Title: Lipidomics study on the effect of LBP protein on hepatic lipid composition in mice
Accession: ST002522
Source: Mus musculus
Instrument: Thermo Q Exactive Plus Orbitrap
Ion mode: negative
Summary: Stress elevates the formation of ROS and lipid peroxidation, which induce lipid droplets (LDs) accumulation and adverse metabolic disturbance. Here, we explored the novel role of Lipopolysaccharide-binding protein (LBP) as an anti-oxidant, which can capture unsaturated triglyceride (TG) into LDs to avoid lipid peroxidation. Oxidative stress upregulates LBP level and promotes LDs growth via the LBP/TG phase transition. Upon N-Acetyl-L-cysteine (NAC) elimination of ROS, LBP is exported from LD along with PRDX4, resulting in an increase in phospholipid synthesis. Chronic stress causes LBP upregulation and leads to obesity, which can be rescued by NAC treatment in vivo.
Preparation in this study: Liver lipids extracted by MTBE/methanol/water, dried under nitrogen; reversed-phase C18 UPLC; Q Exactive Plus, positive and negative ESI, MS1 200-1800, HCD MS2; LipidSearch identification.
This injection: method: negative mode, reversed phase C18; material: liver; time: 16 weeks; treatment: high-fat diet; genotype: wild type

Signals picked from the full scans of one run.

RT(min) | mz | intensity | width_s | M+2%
3.01 | 232.9298 | 1.3e5 | 17 | -
3.01 | 203.9206 | 1.3e5 | 11 | -
3.01 | 375.8416 | 1.0e5 | 15 | -
3.01 | 335.8593 | 9.5e4 | 14 | -
3.01 | 443.8285 | 9.5e4 | 20 | -
3.01 | 396.8888 | 8.0e4 | 31 | -
3.01 | 275.8775 | 7.7e4 | 19 | -
3.01 | 302.0986 | 7.3e4 | 12 | -
3.01 | 361.8873 | 6.9e4 | 51 | -
3.01 | 429.8740 | 6.6e4 | 36 | -
3.01 | 207.9742 | 5.8e4 | 26 | -
3.01 | 608.8064 | 5.6e4 | 37 | -
3.01 | 478.8483 | 5.5e4 | 16 | -
3.01 | 207.9167 | 5.4e4 | 19 | -
3.01 | 206.0076 | 5.1e4 | 26 | -
3.01 | 383.8775 | 4.6e4 | 7 | -
3.04 | 336.8561 | 3.7e5 | 8 | -
3.04 | 472.8308 | 1.9e5 | 19 | -
3.04 | 314.2396 | 1.1e5 | 24 | -
3.04 | 1003.6680 | 9.8e4 | 9 | -
3.04 | 588.3269 | 7.9e4 | 9 | -
3.04 | 252.0705 | 6.9e4 | 12 | -
3.06 | 802.5558 | 4.4e5 | 5 | -
3.06 | 804.5714 | 3.5e5 | 5 | -
3.06 | 228.7967 | 1.8e5 | 20 | -
3.06 | 514.2810 | 1.8e5 | 16 | -
3.06 | 307.8536 | 1.1e5 | 11 | -
3.06 | 570.2020 | 7.5e4 | 8 | -
3.06 | 225.9580 | 5.5e4 | 11 | -
3.06 | 289.1273 | 5.2e4 | 15 | -
3.06 | 458.8584 | 4.8e4 | 51 | -
3.08 | 625.2286 | 1.3e5 | 9 | -
3.08 | 621.2334 | 5.3e4 | 11 | -
3.11 | 580.2306 | 2.9e5 | 12 | -
3.11 | 648.2180 | 2.6e5 | 14 | -
3.11 | 961.6212 | 2.2e5 | 9 | -
3.11 | 626.2353 | 1.3e5 | 9 | -
3.11 | 820.2404 | 8.4e4 | 11 | -
3.11 | 596.2755 | 7.7e4 | 9 | -
3.11 | 693.2149 | 6.8e4 | 12 | -
